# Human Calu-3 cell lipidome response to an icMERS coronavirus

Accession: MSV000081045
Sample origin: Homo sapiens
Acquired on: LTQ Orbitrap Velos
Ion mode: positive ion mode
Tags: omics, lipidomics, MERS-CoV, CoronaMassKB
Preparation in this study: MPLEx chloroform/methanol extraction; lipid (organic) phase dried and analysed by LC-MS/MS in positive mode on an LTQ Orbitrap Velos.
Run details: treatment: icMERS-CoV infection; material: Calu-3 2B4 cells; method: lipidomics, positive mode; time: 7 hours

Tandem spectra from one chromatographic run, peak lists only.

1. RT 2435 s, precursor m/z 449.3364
# Product m/z  Abund
179.198  4
193.157  6
219.148  4
281.278  3
291.191  5
305.337  4
308.149  7
309.161  3
313.299  5
319.241  5
337.221  6
347.251  3
361.309  4
365.102  4
367.081  11
371.247  7
385.381  5
387.347  5
389.343  7
390.975  12
393.175  31
403.296  4
404.836  6
408.339  4
413.207  11
431.473  100
432.187  13
433.052  14

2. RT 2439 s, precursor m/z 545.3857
# Product m/z  Abund
128.959  9
137.005  15
205.178  11
313.216  6
318.370  7
359.171  9
402.342  10
425.211  7
430.954  8
440.362  6
441.326  7
446.285  11
456.659  11
458.404  6
460.160  27
461.403  12
465.500  6
485.294  22
486.582  18
487.398  19
500.479  15
501.788  23
503.772  7
509.331  11
513.225  7
514.919  6
527.483  100
528.413  25

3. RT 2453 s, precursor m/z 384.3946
# Product m/z  Abund
103.089  6
116.001  3
128.856  4
161.007  6
175.005  5
180.065  5
185.098  3
201.223  5
211.120  4
212.147  5
213.083  4
226.960  6
269.077  4
289.172  5
293.258  4
296.121  10
297.119  4
303.180  4
310.362  21
311.214  10
323.352  100
325.233  10
337.276  22
339.096  6
349.355  7
356.298  4
366.180  61
367.163  49

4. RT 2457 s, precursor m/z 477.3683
# Product m/z  Abund
128.879  9
165.058  13
181.059  9
203.022  12
268.973  8
281.132  9
294.761  16
321.318  14
349.238  19
367.190  14
370.956  9
381.184  10
387.351  8
388.452  9
403.023  15
413.294  29
415.187  11
417.360  23
419.419  16
420.326  11
423.368  9
433.396  19
434.263  26
441.660  20
442.355  13
448.469  9
460.490  100
469.114  30

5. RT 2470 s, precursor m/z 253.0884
# Product m/z  Abund
81.050  3
97.115  5
123.026  5
136.085  3
139.056  3
150.057  2
153.186  2
163.173  6
167.023  4
168.956  10
175.019  19
176.940  13
179.183  2
183.091  6
191.107  5
193.061  52
194.068  5
195.097  20
196.135  17
197.191  9
211.058  72
217.140  16
235.170  100
236.170  11

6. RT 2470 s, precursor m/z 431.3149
# Product m/z  Abund
98.984  100
108.913  4
109.055  4
113.894  4
128.953  13
149.023  23
185.160  3
208.953  48
210.950  18
234.221  4
279.997  4
290.196  4
311.256  6
343.012  10
361.026  7

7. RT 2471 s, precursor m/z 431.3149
# Product m/z  Abund
85.086  10
99.046  7
124.990  44
141.069  17
208.923  6
273.119  14
289.049  35
291.155  5
307.085  24
312.364  4
314.323  5
318.975  33
320.830  100
321.969  5
342.105  5
343.023  21
346.869  11
371.281  7
372.433  6
373.193  9
375.312  5
387.089  8
387.999  6
395.386  6
403.895  9
413.393  28
414.348  11
422.509  7

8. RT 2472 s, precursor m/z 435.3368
# Product m/z  Abund
86.069  9
99.100  8
127.090  21
128.098  22
129.113  9
141.121  19
142.112  32
171.104  27
276.250  10
277.186  18
290.115  23
291.169  18
294.257  10
295.228  36
308.274  16
309.285  19
321.042  17
322.943  54
324.115  12
324.989  11
325.956  10
369.444  9
375.138  12
376.200  9
377.440  11
400.235  14
417.311  100
418.177  23

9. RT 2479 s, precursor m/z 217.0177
# Product m/z  Abund
111.005  7
114.070  5
129.006  6
129.990  7
133.001  10
134.896  7
155.039  70
156.001  4
157.009  37
157.980  13
161.076  15
162.999  2
173.049  69
175.094  11
175.977  3
189.129  10
198.997  100
199.785  13

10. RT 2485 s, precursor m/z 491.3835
# Product m/z  Abund
224.961  11
237.113  11
239.133  9
255.116  7
270.271  29
281.042  13
293.078  11
333.344  7
370.070  7
383.430  7
385.321  10
389.121  7
400.352  7
403.319  18
405.244  8
409.220  7
417.326  17
419.394  10
432.358  15
433.685  26
435.934  7
445.451  15
448.843  8
455.483  19
459.444  7
473.461  100
474.466  23
483.079  10

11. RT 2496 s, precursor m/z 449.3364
# Product m/z  Abund
151.047  6
185.074  8
191.085  6
256.215  6
289.124  6
291.131  10
295.244  10
303.141  9
309.028  8
335.347  7
337.159  10
343.277  7
345.295  6
363.207  11
363.978  12
365.121  8
375.996  6
383.414  8
389.238  11
391.342  12
393.083  24
394.167  6
395.401  8
413.276  11
414.505  10
431.422  100
432.201  22
433.108  10

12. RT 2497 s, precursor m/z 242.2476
# Product m/z  Abund
69.040  3
80.870  6
113.003  7
140.041  6
144.144  6
151.078  9
153.997  7
156.961  7
161.072  17
168.065  14
169.011  13
173.186  9
182.107  18
183.136  27
184.210  6
185.178  12
186.127  8
196.216  22
197.249  6
201.170  5
206.140  13
207.163  19
212.156  8
214.239  5
215.231  23
224.124  85
225.157  100
230.209  6

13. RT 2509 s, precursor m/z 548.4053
# Product m/z  Abund
395.487  4
505.323  4
530.498  100
531.488  19

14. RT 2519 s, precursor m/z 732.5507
# Product m/z  Abund
183.995  100
184.846  2
478.347  2
532.325  2
547.729  6
647.282  3
672.855  2
674.503  3
681.952  2
688.080  3
714.789  10
715.698  8

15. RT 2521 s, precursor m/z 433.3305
# Product m/z  Abund
85.008  48
99.020  21
127.008  85
141.015  96
148.916  9
167.004  3
275.026  100
289.144  97
293.136  46
307.149  45
320.922  5
322.944  3

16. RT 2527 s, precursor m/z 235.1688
# Product m/z  Abund
97.036  3
99.987  3
128.958  5
131.091  9
135.090  14
137.064  7
147.195  2
151.017  6
153.100  7
157.087  3
164.064  13
165.067  3
175.206  21
176.107  4
177.146  6
179.099  40
189.175  13
190.059  3
193.031  100
217.103  88
217.960  18

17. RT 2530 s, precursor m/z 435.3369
# Product m/z  Abund
85.045  38
86.099  18
99.114  24
100.098  9
126.980  75
128.070  24
129.108  15
140.995  68
142.055  46
143.131  10
149.001  10
275.100  38
276.139  52
277.185  57
289.331  29
290.244  55
291.119  74
294.187  11
295.119  33
308.198  33
309.244  36
322.978  50
324.963  12
369.440  18
377.391  10
389.420  12
417.324  100
418.342  28

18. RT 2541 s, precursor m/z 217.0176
# Product m/z  Abund
101.866  2
111.044  23
114.091  3
126.091  3
155.070  83
172.203  3
173.081  52
177.008  4
199.097  8
217.018  100

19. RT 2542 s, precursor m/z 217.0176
# Product m/z  Abund
89.073  3
111.100  3
114.986  3
129.102  10
130.034  12
134.978  3
155.007  75
156.017  5
157.012  73
158.021  4
173.085  78
174.076  3
175.093  10
199.074  100
200.109  2
214.136  4

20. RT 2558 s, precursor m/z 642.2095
# Product m/z  Abund
223.076  10
257.166  4
295.176  3
345.247  3
355.163  37
371.172  31
372.271  3
418.083  9
433.425  4
445.257  14
453.463  5
468.510  4
506.955  4
539.638  7
542.925  3
556.984  5
576.399  5
582.764  7
583.499  4
593.150  100
597.981  4
599.208  3
606.434  6
607.319  15
612.498  4
623.574  3
624.506  13
625.614  27

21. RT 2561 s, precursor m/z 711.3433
# Product m/z  Abund
184.059  5
265.199  4
311.028  2
337.364  4
355.235  2
381.124  2
401.435  2
552.815  3
559.568  3
591.506  3
626.326  18
627.390  4
651.595  7
693.464  17
694.391  100

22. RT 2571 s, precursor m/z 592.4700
# Product m/z  Abund
168.996  4
225.171  4
290.326  4
292.293  5
309.286  4
326.122  5
334.658  5
472.434  6
507.108  8
508.040  6
510.919  5
518.559  4
521.343  4
522.168  11
531.535  19
532.386  9
533.176  10
534.321  15
539.670  9
547.490  7
561.179  4
563.429  4
564.286  5
565.487  6
574.504  67
575.368  34
584.520  6
592.464  100

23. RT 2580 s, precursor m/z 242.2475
# Product m/z  Abund
74.092  5
85.115  3
96.084  8
115.143  5
124.013  4
125.022  6
127.994  5
136.122  3
137.069  4
142.854  11
153.944  3
154.990  5
158.105  6
167.165  4
168.052  10
179.143  3
182.077  4
182.957  15
187.133  3
188.154  3
196.229  4
198.139  16
200.106  28
201.928  3
206.106  10
207.157  11
224.138  93
225.197  100

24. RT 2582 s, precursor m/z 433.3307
# Product m/z  Abund
85.074  33
99.100  15
127.006  61
141.040  68
149.034  10
273.731  3
275.103  86
289.070  100
293.147  27
307.242  24
320.966  3
415.455  2

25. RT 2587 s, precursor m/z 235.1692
# Product m/z  Abund
81.109  4
112.927  8
123.100  9
125.999  2
128.931  14
131.095  5
136.972  10
138.113  3
138.959  3
147.027  4
151.062  6
162.999  3
178.194  7
179.147  69
189.197  9
191.171  5
193.098  84
194.059  20
199.044  7
207.183  12
217.129  100
218.072  8
219.097  5

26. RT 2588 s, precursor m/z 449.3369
# Product m/z  Abund
141.080  2
209.175  4
257.233  2
283.203  2
290.238  3
291.195  2
309.200  2
340.124  4
346.736  2
363.053  2
364.138  2
367.324  2
386.409  3
387.363  2
389.321  6
390.404  4
391.330  4
393.280  8
404.389  2
405.313  7
406.212  2
407.219  10
413.496  5
421.496  2
423.835  2
431.369  50
433.275  7
449.331  100

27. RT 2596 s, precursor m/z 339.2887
# Product m/z  Abund
95.079  3
107.064  2
110.983  2
113.105  3
120.990  3
123.046  3
125.122  1
128.933  2
135.011  3
149.019  2
151.054  2
163.141  2
177.184  5
199.107  1
209.065  2
235.258  2
247.211  9
251.217  5
253.956  2
260.917  2
266.333  4
279.177  3
283.355  2
296.271  2
303.281  6
321.260  22
322.324  14
339.284  100

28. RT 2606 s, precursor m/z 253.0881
# Product m/z  Abund
59.077  11
85.038  3
97.115  4
109.070  9
123.098  4
128.933  4
131.091  4
133.096  5
138.126  10
141.113  4
143.183  5
151.180  7
152.998  4
165.199  5
167.205  5
169.086  8
170.160  3
178.219  5
193.065  60
195.112  52
196.246  6
207.236  17
209.197  4
211.034  100
217.226  21
226.155  4
235.252  94
236.195  16

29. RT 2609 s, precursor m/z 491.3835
# Product m/z  Abund
108.990  4
123.097  5
163.034  6
189.204  4
205.152  4
239.042  7
270.197  9
301.014  4
328.201  5
343.336  6
351.325  6
359.134  4
371.277  4
403.071  6
404.256  4
406.126  7
406.982  12
408.100  4
409.278  16
427.935  7
429.663  13
431.288  10
445.432  22
446.396  37
455.753  7
461.351  9
473.462  100
474.479  22

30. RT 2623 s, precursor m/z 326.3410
# Product m/z  Abund
98.984  1
164.920  2
189.867  1
266.005  2
266.988  4
326.341  100

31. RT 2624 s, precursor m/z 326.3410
# Product m/z  Abund
71.073  4
124.998  6
129.002  4
132.995  4
174.982  11
177.058  3
197.050  7
207.171  5
222.198  3
234.259  6
239.227  7
241.050  5
250.984  100
253.075  7
266.069  11
266.992  12
268.181  8
284.181  11
285.083  9
291.248  9
296.262  3
298.287  7
308.252  29
309.330  33
310.377  7

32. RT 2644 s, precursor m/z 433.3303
# Product m/z  Abund
85.039  28
99.060  12
127.023  46
141.081  56
148.939  17
275.097  97
288.010  3
289.105  100
293.177  11
307.261  12
320.988  4
322.927  2
415.506  2

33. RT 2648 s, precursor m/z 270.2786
# Product m/z  Abund
112.144  1
128.953  2
184.979  1
211.913  1
229.923  8
229.984  1
239.918  4
255.178  1
270.279  100

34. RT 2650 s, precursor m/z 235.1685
# Product m/z  Abund
57.058  13
121.022  2
128.944  5
133.090  6
137.078  2
147.011  2
148.862  5
151.116  11
153.173  3
156.913  4
161.177  5
167.166  5
175.167  20
176.095  4
179.156  45
193.002  95
194.110  9
199.172  6
207.117  16
217.192  100
221.103  3

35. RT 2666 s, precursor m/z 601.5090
# Product m/z  Abund
131.046  3
159.124  2
199.221  2
203.137  4
204.217  4
205.260  3
253.109  3
269.279  5
270.258  10
271.125  4
313.325  62
314.257  100
315.278  75
368.351  3
437.385  3
481.299  4
517.401  2
541.640  3
543.400  3
544.197  3
557.377  3
583.642  10
584.550  7

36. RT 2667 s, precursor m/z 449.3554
# Product m/z  Abund
83.116  5
85.044  16
99.079  7
100.119  6
123.120  3
140.975  41
142.023  34
143.120  10
148.977  4
150.046  3
167.022  3
168.037  4
168.984  4
182.903  3
290.189  40
291.258  27
297.192  3
307.156  17
308.252  64
309.196  100
323.302  3
329.368  12
391.159  4
393.201  5
403.363  3
407.301  5
431.484  35
433.233  5

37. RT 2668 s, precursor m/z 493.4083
# Product m/z  Abund
411.380  2
433.391  3
447.262  18
448.321  100
475.479  14

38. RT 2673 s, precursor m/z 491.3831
# Product m/z  Abund
154.989  5
277.191  3
282.255  3
301.140  4
304.940  3
319.245  5
361.438  3
365.315  4
369.282  3
371.316  9
394.344  4
401.361  5
406.983  5
419.321  4
430.713  5
431.370  10
433.476  4
435.314  6
445.514  6
446.447  25
447.680  15
450.362  3
455.319  6
456.741  4
465.237  3
473.421  100
474.424  33
482.810  9

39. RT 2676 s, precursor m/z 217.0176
# Product m/z  Abund
111.001  12
118.103  3
121.158  2
129.071  10
130.146  5
135.127  3
144.934  4
155.045  60
157.127  62
158.047  6
171.168  5
173.053  73
175.109  8
189.107  4
198.077  3
199.056  100
200.084  5

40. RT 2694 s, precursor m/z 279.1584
# Product m/z  Abund
108.960  3
120.977  6
123.110  4
125.103  2
127.096  4
135.089  3
137.132  4
149.013  32
153.085  3
163.096  5
167.097  19
172.024  7
179.160  2
193.104  4
195.204  2
202.960  9
205.076  100
209.150  2
215.244  5
218.245  3
219.220  7
223.242  3
237.055  6
243.277  9
244.264  4
261.230  55

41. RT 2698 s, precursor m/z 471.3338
# Product m/z  Abund
94.870  1
108.149  1
171.005  1
172.008  1
189.016  1
263.985  1
281.728  1
329.171  7
330.175  18
331.178  8
336.281  1
387.033  1
406.395  1
459.750  1
471.334  100

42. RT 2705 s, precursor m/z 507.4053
# Product m/z  Abund
151.129  3
225.062  5
241.163  3
253.111  3
270.980  5
293.315  5
333.189  3
357.237  4
381.416  5
430.850  5
445.502  6
447.304  21
448.358  7
449.666  7
450.371  4
451.312  3
459.454  2
461.475  10
462.469  3
471.422  9
472.753  3
477.338  3
479.494  4
489.415  67
490.464  14
495.405  3
498.891  3
507.412  100

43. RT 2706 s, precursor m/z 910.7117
# Product m/z  Abund
265.023  12
283.053  31
284.105  42
357.143  13
559.412  18
575.456  25
616.268  20
626.657  11
628.896  16
648.624  51
649.669  55
650.623  100
682.355  17
704.080  13
711.634  14
712.375  41
765.429  13
770.591  29
782.237  11
825.846  53
826.542  17
840.351  15
850.761  20
853.604  13
867.282  12
879.426  26
891.989  14
893.158  58

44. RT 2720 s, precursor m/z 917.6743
# Product m/z  Abund
469.323  59
470.340  100
471.342  50
831.594  2

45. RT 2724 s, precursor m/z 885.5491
# Product m/z  Abund
133.100  18
151.866  11
168.135  13
184.073  33
313.251  20
313.275  27
332.664  12
364.042  12
369.278  73
379.928  12
387.290  15
465.397  14
625.517  100
643.508  12
656.284  14
705.486  13
755.648  12

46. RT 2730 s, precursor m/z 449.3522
# Product m/z  Abund
113.012  5
131.949  5
149.023  100
150.027  68
151.028  31
171.146  4
235.173  5
241.124  5
242.182  5
336.688  4
362.963  5
407.838  6

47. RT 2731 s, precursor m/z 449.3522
# Product m/z  Abund
83.050  4
84.050  2
85.029  41
86.027  18
99.012  29
100.117  16
101.030  2
141.013  100
142.054  97
143.046  23
149.002  5
150.007  4
167.002  2
289.045  36
290.093  87
291.102  98
307.159  18
308.157  63
309.165  72
393.181  2
430.683  2
431.458  8

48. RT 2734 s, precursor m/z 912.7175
# Product m/z  Abund
369.316  10
439.444  11
555.378  15
567.341  11
632.639  19
649.707  14
651.604  14
665.940  14
704.921  13
750.879  20
770.621  9
788.540  14
792.758  28
793.929  19
825.652  65
826.703  50
827.554  32
828.538  12
849.954  9
852.828  34
862.672  14
870.087  16
877.411  13
881.432  15
884.124  19
886.420  19
895.114  100
895.999  9

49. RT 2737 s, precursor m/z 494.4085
# Product m/z  Abund
439.321  2
448.473  25
449.368  100
476.472  9
477.474  8

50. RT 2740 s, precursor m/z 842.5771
# Product m/z  Abund
184.043  17
454.411  14
463.110  19
486.412  18
487.459  16
500.706  100
502.659  32
518.662  55
622.516  20
643.818  20
646.893  20
657.735  73
662.757  12
680.598  67
697.605  22
724.613  19
756.022  17
757.615  42
758.365  14
766.184  20
782.764  53
783.839  40
784.777  32
812.101  21
815.610  21
824.258  19
824.878  31
825.551  19

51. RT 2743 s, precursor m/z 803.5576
# Product m/z  Abund
203.063  6
204.090  4
219.108  100
220.112  80
221.076  18
561.335  3
562.380  2
618.445  2
674.347  2
729.597  4
730.465  10
784.423  3
785.398  11
786.457  57
